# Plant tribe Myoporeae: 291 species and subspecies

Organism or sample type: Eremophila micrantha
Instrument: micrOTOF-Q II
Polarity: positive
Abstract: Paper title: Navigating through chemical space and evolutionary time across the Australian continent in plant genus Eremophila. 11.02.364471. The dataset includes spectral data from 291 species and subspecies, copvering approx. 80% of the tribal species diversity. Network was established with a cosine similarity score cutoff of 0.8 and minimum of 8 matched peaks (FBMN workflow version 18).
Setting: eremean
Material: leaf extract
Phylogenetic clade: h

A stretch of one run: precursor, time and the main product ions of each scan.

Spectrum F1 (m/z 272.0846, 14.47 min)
m/z | norm. int.
79.0538 | 3
81.0698 | 7
91.0544 | 3
93.0702 | 3
95.0853 | 4
103.0542 | 16
107.0850 | 3
121.1020 | 5
131.0490 | 58
132.0525 | 6
165.0556 | 3
167.0337 | 100
168.0372 | 9
173.0612 | 3

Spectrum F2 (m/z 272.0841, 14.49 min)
m/z | norm. int.
81.0692 | 4
91.0536 | 2
103.0542 | 14
107.0498 | 2
121.1015 | 2
131.0489 | 50
132.0523 | 5
165.0550 | 3
167.0337 | 100
168.0377 | 7
173.0586 | 2
270.0855 | 2

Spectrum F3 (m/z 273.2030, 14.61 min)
m/z | norm. int.
79.0537 | 5
91.0565 | 3
103.0544 | 20
104.0578 | 6
107.0496 | 2
119.0866 | 2
131.0497 | 56
132.0528 | 18
165.0648 | 4
167.0337 | 100
168.0374 | 24
169.0410 | 4
173.0602 | 3
271.0956 | 17

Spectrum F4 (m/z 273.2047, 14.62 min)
m/z | norm. int.
77.0378 | 2
79.0531 | 3
103.0555 | 20
104.0568 | 7
107.0456 | 3
111.0438 | 2
131.0482 | 57
132.0534 | 18
165.0594 | 4
167.0341 | 100
168.0379 | 29
169.0415 | 4
173.0593 | 3
271.0970 | 11

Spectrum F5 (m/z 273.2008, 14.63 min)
m/z | norm. int.
91.0573 | 2
95.0863 | 3
103.0542 | 23
104.0583 | 5
105.0669 | 4
107.0481 | 4
131.0482 | 73
132.0522 | 20
159.1178 | 5
165.0534 | 3
167.0341 | 100
168.0374 | 32
169.0378 | 4
271.0967 | 17

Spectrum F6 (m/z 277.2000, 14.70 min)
m/z | norm. int.
67.0536 | 13
69.0713 | 9
79.0531 | 56
81.0683 | 32
83.0831 | 10
91.0559 | 24
93.0702 | 100
95.0853 | 24
107.0859 | 25
109.1003 | 10
121.1011 | 35
135.1162 | 20
147.1185 | 9
149.1294 | 9

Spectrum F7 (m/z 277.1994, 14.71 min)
m/z | norm. int.
67.0532 | 12
77.0379 | 10
79.0543 | 72
81.0693 | 36
91.0530 | 20
93.0699 | 100
94.0726 | 7
95.0841 | 24
105.0702 | 18
107.0861 | 37
109.1016 | 12
121.0997 | 33
133.1017 | 7
135.1181 | 25

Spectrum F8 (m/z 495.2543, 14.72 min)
m/z | norm. int.
81.0699 | 21
95.0849 | 20
109.1009 | 15
119.0836 | 16
133.1031 | 14
145.1020 | 14
161.1345 | 16
177.0549 | 100
185.1304 | 16
195.0717 | 37
199.1457 | 17
245.1459 | 14
255.2094 | 62
301.2177 | 20

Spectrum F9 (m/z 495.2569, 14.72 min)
m/z | norm. int.
81.0693 | 15
109.1018 | 14
121.0989 | 24
133.1002 | 14
147.1173 | 17
149.1319 | 12
161.1308 | 21
173.1312 | 13
177.0551 | 100
195.0659 | 27
199.1481 | 14
255.2095 | 51
256.2125 | 14
301.2177 | 24

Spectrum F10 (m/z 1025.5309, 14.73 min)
m/z | norm. int.
177.0531 | 18
195.0644 | 14
245.1521 | 5
255.2099 | 13
273.2226 | 6
283.2021 | 4
301.2168 | 87
302.2193 | 25
477.2618 | 11
495.2759 | 100
496.2751 | 39
497.2883 | 7
513.2877 | 11
514.2869 | 6

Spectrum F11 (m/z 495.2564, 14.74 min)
m/z | norm. int.
81.0696 | 22
95.0857 | 12
121.1006 | 14
133.1013 | 14
135.1170 | 19
147.1172 | 13
159.1169 | 16
177.0542 | 100
178.0617 | 13
195.0653 | 25
199.1521 | 18
245.1545 | 14
255.2106 | 58
301.2182 | 19

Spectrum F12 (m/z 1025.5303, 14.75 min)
m/z | norm. int.
177.0555 | 16
195.0647 | 14
245.1511 | 4
255.2089 | 12
283.2068 | 6
301.2166 | 76
302.2196 | 13
477.2638 | 8
478.2669 | 3
495.2747 | 100
496.2781 | 31
497.2682 | 4
513.2836 | 12
514.2758 | 4

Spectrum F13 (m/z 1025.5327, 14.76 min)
m/z | norm. int.
177.0546 | 19
195.0647 | 15
245.1546 | 3
255.2107 | 11
283.2011 | 5
301.2158 | 73
302.2186 | 12
477.2597 | 8
478.2643 | 3
495.2722 | 100
496.2766 | 33
497.2763 | 5
513.2830 | 10
514.2880 | 3

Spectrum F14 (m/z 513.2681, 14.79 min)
m/z | norm. int.
81.0677 | 16
95.0868 | 16
123.1174 | 11
131.0846 | 13
135.1170 | 14
145.0995 | 11
177.0542 | 100
195.0653 | 45
199.1507 | 16
245.1555 | 18
255.2094 | 61
256.2153 | 11
283.2042 | 21
301.2137 | 31

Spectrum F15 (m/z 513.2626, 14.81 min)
m/z | norm. int.
81.0699 | 22
95.0856 | 13
121.1017 | 13
135.1179 | 13
177.0533 | 100
178.0559 | 14
195.0624 | 42
199.1464 | 13
245.1539 | 15
255.2094 | 59
256.2119 | 14
283.2035 | 14
301.2128 | 34
302.2163 | 12

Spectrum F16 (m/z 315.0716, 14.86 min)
m/z | norm. int.
81.0683 | 36
133.1001 | 33
135.1247 | 44
155.0732 | 46
155.1108 | 41
167.0247 | 31
205.1571 | 33
269.0424 | 35
271.0706 | 33
272.0653 | 54
281.2546 | 37
300.0613 | 100

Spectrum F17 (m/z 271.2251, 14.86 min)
m/z | norm. int.
93.0721 | 7
95.0838 | 7
103.0547 | 15
103.0800 | 7
109.0994 | 6
121.1070 | 10
131.0491 | 70
131.1001 | 8
133.1032 | 6
145.0983 | 6
159.1214 | 7
167.0332 | 100
168.0370 | 8
269.0780 | 8

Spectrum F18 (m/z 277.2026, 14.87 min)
m/z | norm. int.
67.0532 | 23
69.0708 | 19
77.0392 | 15
79.0531 | 74
81.0723 | 12
91.0549 | 25
93.0700 | 100
94.0732 | 11
95.0858 | 23
105.0691 | 14
107.0843 | 51
121.1011 | 40
135.1174 | 38
149.1261 | 14

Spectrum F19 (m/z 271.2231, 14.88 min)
m/z | norm. int.
103.0537 | 15
107.0465 | 6
107.1027 | 6
109.0965 | 8
119.0818 | 6
131.0507 | 31
132.0547 | 9
135.1143 | 6
161.1377 | 6
167.0354 | 100
168.0333 | 13
173.0520 | 8
214.0908 | 7
215.1777 | 7

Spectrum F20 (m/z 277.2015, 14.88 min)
m/z | norm. int.
67.0537 | 16
77.0370 | 11
79.0539 | 68
81.0691 | 32
83.0845 | 11
91.0556 | 24
93.0705 | 100
95.0862 | 23
105.0671 | 11
107.0844 | 36
109.1032 | 11
121.1019 | 28
133.1022 | 11
135.1163 | 16

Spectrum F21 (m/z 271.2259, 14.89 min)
m/z | norm. int.
93.0699 | 10
103.0533 | 32
105.0634 | 7
107.0841 | 11
109.1005 | 9
121.1017 | 7
131.0490 | 64
132.0552 | 9
133.1041 | 8
149.1294 | 9
167.0339 | 100
168.0337 | 16
215.1784 | 10
229.1917 | 8

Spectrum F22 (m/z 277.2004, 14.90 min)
m/z | norm. int.
67.0538 | 19
69.0696 | 19
77.0393 | 11
79.0541 | 67
81.0693 | 25
91.0541 | 21
93.0695 | 100
94.0722 | 9
95.0840 | 15
105.0688 | 16
107.0855 | 38
109.1008 | 9
121.1008 | 23
135.1165 | 27

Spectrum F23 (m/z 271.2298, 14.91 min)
m/z | norm. int.
81.0719 | 14
91.0525 | 9
93.0683 | 13
95.0860 | 15
103.0525 | 18
107.0858 | 8
109.0995 | 8
121.0977 | 10
131.0490 | 68
145.1002 | 14
147.1196 | 8
161.1357 | 10
167.0341 | 100
175.1443 | 8

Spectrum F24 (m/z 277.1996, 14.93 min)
m/z | norm. int.
67.0545 | 20
69.0688 | 9
77.0384 | 13
79.0535 | 57
81.0689 | 26
83.0855 | 8
91.0558 | 16
93.0703 | 100
94.0729 | 10
95.0852 | 18
105.0678 | 16
107.0860 | 37
121.1006 | 26
135.1182 | 21

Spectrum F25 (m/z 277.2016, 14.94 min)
m/z | norm. int.
67.0542 | 28
69.0692 | 20
77.0388 | 8
79.0540 | 66
81.0699 | 38
91.0539 | 30
93.0699 | 100
95.0856 | 23
105.0687 | 13
107.0860 | 44
119.0860 | 15
121.1009 | 39
133.0976 | 8
135.1168 | 35

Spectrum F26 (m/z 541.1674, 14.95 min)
m/z | norm. int.
131.0551 | 8
167.0362 | 19
271.0976 | 100
272.0985 | 17
273.1278 | 5
273.2667 | 5

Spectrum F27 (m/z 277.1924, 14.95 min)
m/z | norm. int.
67.0556 | 16
69.0694 | 17
77.0393 | 18
79.0535 | 80
81.0717 | 24
91.0536 | 40
93.0704 | 100
95.0849 | 16
107.0846 | 54
109.1000 | 12
119.0837 | 13
121.1002 | 30
133.1008 | 16
135.1159 | 31

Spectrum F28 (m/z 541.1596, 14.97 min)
m/z | norm. int.
131.0490 | 8
167.0341 | 22
219.0826 | 9
271.0959 | 100
272.0989 | 22
288.1092 | 5
481.1258 | 4

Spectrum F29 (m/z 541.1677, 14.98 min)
m/z | norm. int.
131.0571 | 5
167.0332 | 22
167.0787 | 4
168.0356 | 4
219.0825 | 5
271.0946 | 100
272.1053 | 12
273.1088 | 4
285.0888 | 3
358.1863 | 4
401.1165 | 4

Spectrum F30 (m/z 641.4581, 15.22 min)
m/z | norm. int.
81.0668 | 9
109.1046 | 8
147.1196 | 6
153.0920 | 7
161.1325 | 7
163.1438 | 7
201.1662 | 6
247.1701 | 9
257.2254 | 74
258.2281 | 14
275.2348 | 9
285.2195 | 15
303.2303 | 100
304.2338 | 23

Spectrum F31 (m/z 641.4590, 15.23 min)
m/z | norm. int.
81.0695 | 6
107.0834 | 5
121.1011 | 5
147.1187 | 6
159.1172 | 5
161.1311 | 9
201.1649 | 5
233.1554 | 4
247.1680 | 6
257.2261 | 67
258.2262 | 18
285.2177 | 13
303.2322 | 100
304.2366 | 21

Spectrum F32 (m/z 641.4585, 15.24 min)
m/z | norm. int.
81.0693 | 6
109.1012 | 6
121.1013 | 5
147.1170 | 8
159.1164 | 5
161.1318 | 6
175.1476 | 4
201.1635 | 6
247.1695 | 5
257.2268 | 65
258.2296 | 14
285.2208 | 12
303.2317 | 100
304.2348 | 19

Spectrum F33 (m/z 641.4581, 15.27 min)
m/z | norm. int.
81.0690 | 4
95.0849 | 4
121.1015 | 5
147.1167 | 8
159.1163 | 4
161.1312 | 6
201.1629 | 6
247.1696 | 6
257.2253 | 69
258.2288 | 13
275.2349 | 5
285.2213 | 11
303.2314 | 100
304.2340 | 19

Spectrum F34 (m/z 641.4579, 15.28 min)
m/z | norm. int.
81.0701 | 4
109.1010 | 4
121.1003 | 6
123.1163 | 4
147.1175 | 7
161.1333 | 6
201.1639 | 6
247.1684 | 6
257.2257 | 66
258.2292 | 13
275.2365 | 4
285.2211 | 12
303.2314 | 100
304.2344 | 22

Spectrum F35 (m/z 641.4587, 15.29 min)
m/z | norm. int.
109.1017 | 4
121.1015 | 5
123.1158 | 4
147.1173 | 7
159.1165 | 4
161.1328 | 5
201.1639 | 5
247.1694 | 6
257.2261 | 66
258.2302 | 13
275.2358 | 4
285.2213 | 12
303.2311 | 100
304.2351 | 22

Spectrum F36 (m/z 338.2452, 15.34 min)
m/z | norm. int.
81.0698 | 84
93.0683 | 47
95.0857 | 81
105.0703 | 48
107.0852 | 74
109.1027 | 61
121.1009 | 82
123.1178 | 55
135.1180 | 45
147.1171 | 46
159.1171 | 52
161.1313 | 70
201.1631 | 63
257.2285 | 100

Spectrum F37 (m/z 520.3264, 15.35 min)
m/z | norm. int.
104.1080 | 63
105.1178 | 6
184.0742 | 100
184.1525 | 6
185.0758 | 7

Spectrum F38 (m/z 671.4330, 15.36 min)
m/z | norm. int.
131.0821 | 11
255.2045 | 17
273.2198 | 25
281.1841 | 19
299.2038 | 50
301.2117 | 51
302.2252 | 19
313.2670 | 14
331.2802 | 20
617.4226 | 100
618.4206 | 39
619.4289 | 13
635.4715 | 14
655.4743 | 24

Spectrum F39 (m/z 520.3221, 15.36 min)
m/z | norm. int.
86.0951 | 10
104.1068 | 62
184.0725 | 100
185.0823 | 8
337.2606 | 6
502.3295 | 5

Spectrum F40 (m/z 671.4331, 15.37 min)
m/z | norm. int.
255.2106 | 15
273.2194 | 37
281.1924 | 16
283.2075 | 9
299.1997 | 45
300.2068 | 15
301.2167 | 33
302.2256 | 9
313.2796 | 8
319.2211 | 14
617.4171 | 100
618.4265 | 42
619.4203 | 11
655.4565 | 19

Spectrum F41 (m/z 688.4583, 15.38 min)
m/z | norm. int.
255.2040 | 19
273.2231 | 30
299.2005 | 47
300.1955 | 16
301.2161 | 66
302.2151 | 14
319.2291 | 30
599.4061 | 16
600.4201 | 10
617.4105 | 100
617.5613 | 12
618.4213 | 65
635.4425 | 17
636.4196 | 11

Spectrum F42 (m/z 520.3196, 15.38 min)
m/z | norm. int.
86.0930 | 8
104.1072 | 60
184.0732 | 100
185.0784 | 6
239.1640 | 5
258.1026 | 5
486.3832 | 5
502.3374 | 6
503.3318 | 5

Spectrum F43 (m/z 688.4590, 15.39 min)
m/z | norm. int.
255.2108 | 14
273.2165 | 34
274.2187 | 11
281.1928 | 10
299.2024 | 42
301.2142 | 48
317.2136 | 14
319.2278 | 16
617.4211 | 100
617.5871 | 10
618.4263 | 52
619.4307 | 10
635.4354 | 13
636.4417 | 10

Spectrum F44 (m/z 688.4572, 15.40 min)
m/z | norm. int.
255.2103 | 12
273.2190 | 18
281.1866 | 11
299.1993 | 40
301.2150 | 50
302.2222 | 13
317.2142 | 13
319.2264 | 16
600.4048 | 10
617.4187 | 100
618.4213 | 40
619.4285 | 13
635.4200 | 14
636.4265 | 11

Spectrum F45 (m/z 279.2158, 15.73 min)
m/z | norm. int.
67.0544 | 84
69.0680 | 17
79.0535 | 14
81.0697 | 100
82.0729 | 7
93.0712 | 12
95.0846 | 68
96.0853 | 9
107.0836 | 11
109.0999 | 21
123.1166 | 8
147.0771 | 10
149.1281 | 9
191.1422 | 6

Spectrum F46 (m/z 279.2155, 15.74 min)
m/z | norm. int.
65.0400 | 9
67.0534 | 72
69.0682 | 10
79.0533 | 10
81.0689 | 100
82.0727 | 12
93.0688 | 6
95.0850 | 60
96.0836 | 7
107.0854 | 9
109.0995 | 16
121.1037 | 7
123.1153 | 9
149.1299 | 6

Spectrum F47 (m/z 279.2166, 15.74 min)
m/z | norm. int.
67.0539 | 91
69.0735 | 6
79.0538 | 9
81.0695 | 100
82.0722 | 8
93.0693 | 16
95.0849 | 75
96.0903 | 8
107.0859 | 7
109.1013 | 23
121.1003 | 10
123.1178 | 9
135.1157 | 6
159.1140 | 6

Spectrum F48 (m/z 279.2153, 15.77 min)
m/z | norm. int.
67.0538 | 84
68.0562 | 5
69.0695 | 10
79.0543 | 13
81.0695 | 100
82.0713 | 7
93.0710 | 16
95.0855 | 83
96.0899 | 7
107.0853 | 5
109.1014 | 27
121.1016 | 9
123.1149 | 12
131.0831 | 7

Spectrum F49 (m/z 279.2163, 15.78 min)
m/z | norm. int.
65.0398 | 5
67.0540 | 84
69.0695 | 9
79.0543 | 22
81.0696 | 100
82.0727 | 9
83.0866 | 5
93.0696 | 13
95.0855 | 74
96.0877 | 6
107.0877 | 14
109.1026 | 27
121.1009 | 8
123.1163 | 11

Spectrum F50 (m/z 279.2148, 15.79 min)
m/z | norm. int.
67.0541 | 65
68.0572 | 6
69.0695 | 5
79.0535 | 8
81.0695 | 100
82.0720 | 7
93.0703 | 10
95.0859 | 83
96.0866 | 5
107.0855 | 8
109.1012 | 21
121.0996 | 6
123.1187 | 8
135.1168 | 8

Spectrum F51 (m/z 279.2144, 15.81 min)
m/z | norm. int.
67.0545 | 84
69.0695 | 9
79.0540 | 13
81.0699 | 100
82.0749 | 8
83.0847 | 7
93.0701 | 12
95.0860 | 68
96.0863 | 7
107.0862 | 6
109.1007 | 36
121.1031 | 7
123.1158 | 8
133.0995 | 8

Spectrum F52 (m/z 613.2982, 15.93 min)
m/z | norm. int.
131.0491 | 100
132.0509 | 23
132.0856 | 10
163.0389 | 54
201.1625 | 19
243.2061 | 10
257.2296 | 34
258.2260 | 12
267.2032 | 10
285.2230 | 32
286.2254 | 15
293.0857 | 11
311.0867 | 41
312.0956 | 9

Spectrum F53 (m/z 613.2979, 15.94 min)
m/z | norm. int.
109.1056 | 9
131.0487 | 100
132.0524 | 11
145.1008 | 11
163.0403 | 67
163.0825 | 10
201.1665 | 25
229.1681 | 12
257.2234 | 32
285.2180 | 39
286.2228 | 13
293.0821 | 14
311.0857 | 25
465.2545 | 11

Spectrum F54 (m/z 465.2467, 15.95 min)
m/z | norm. int.
107.0513 | 7
131.0485 | 12
135.0433 | 18
139.1222 | 7
145.1054 | 7
147.0454 | 6
147.1142 | 7
163.0386 | 100
163.1121 | 6
164.0433 | 13
165.0542 | 8
187.1485 | 8
201.1634 | 11
257.2225 | 13

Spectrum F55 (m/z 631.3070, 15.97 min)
m/z | norm. int.
99.0461 | 7
131.0489 | 47
132.0496 | 12
163.0402 | 100
164.0499 | 7
181.0453 | 12
201.1498 | 13
257.2296 | 26
267.2080 | 8
285.2221 | 34
285.2745 | 10
286.2237 | 10
311.0906 | 71
312.0945 | 24

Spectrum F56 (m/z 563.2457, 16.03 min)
m/z | norm. int.
131.0492 | 74
153.0534 | 11
179.0373 | 8
197.0415 | 10
283.0954 | 100
284.1028 | 18
307.0952 | 9
311.0813 | 15
379.1888 | 15
481.2412 | 7
509.2238 | 13
527.2319 | 11
527.2748 | 9
528.2413 | 9

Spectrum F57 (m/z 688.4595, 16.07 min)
m/z | norm. int.
109.1051 | 8
255.2052 | 11
273.2189 | 10
281.1808 | 14
299.1992 | 34
300.2203 | 8
301.2126 | 50
302.2209 | 11
319.2234 | 26
599.4113 | 9
617.4174 | 100
618.4175 | 59
619.4093 | 11
635.4539 | 7

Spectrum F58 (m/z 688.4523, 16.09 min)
m/z | norm. int.
271.2066 | 9
273.2216 | 21
274.2211 | 7
281.1884 | 11
299.2008 | 35
301.2144 | 52
302.2225 | 14
317.2164 | 13
319.2267 | 27
599.4047 | 7
617.4175 | 100
618.4197 | 60
619.4158 | 11
619.5483 | 7

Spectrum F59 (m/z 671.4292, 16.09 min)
m/z | norm. int.
145.1029 | 7
199.1594 | 7
255.2094 | 19
271.2105 | 8
273.2188 | 21
281.1892 | 11
299.1993 | 36
301.2155 | 49
302.2172 | 7
319.2273 | 10
617.4108 | 100
618.4225 | 37
619.4568 | 8
635.4305 | 7

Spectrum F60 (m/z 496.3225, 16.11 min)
m/z | norm. int.
86.0995 | 7
104.1062 | 76
124.9958 | 6
184.0751 | 100
185.0813 | 5
258.1073 | 4
478.3246 | 13
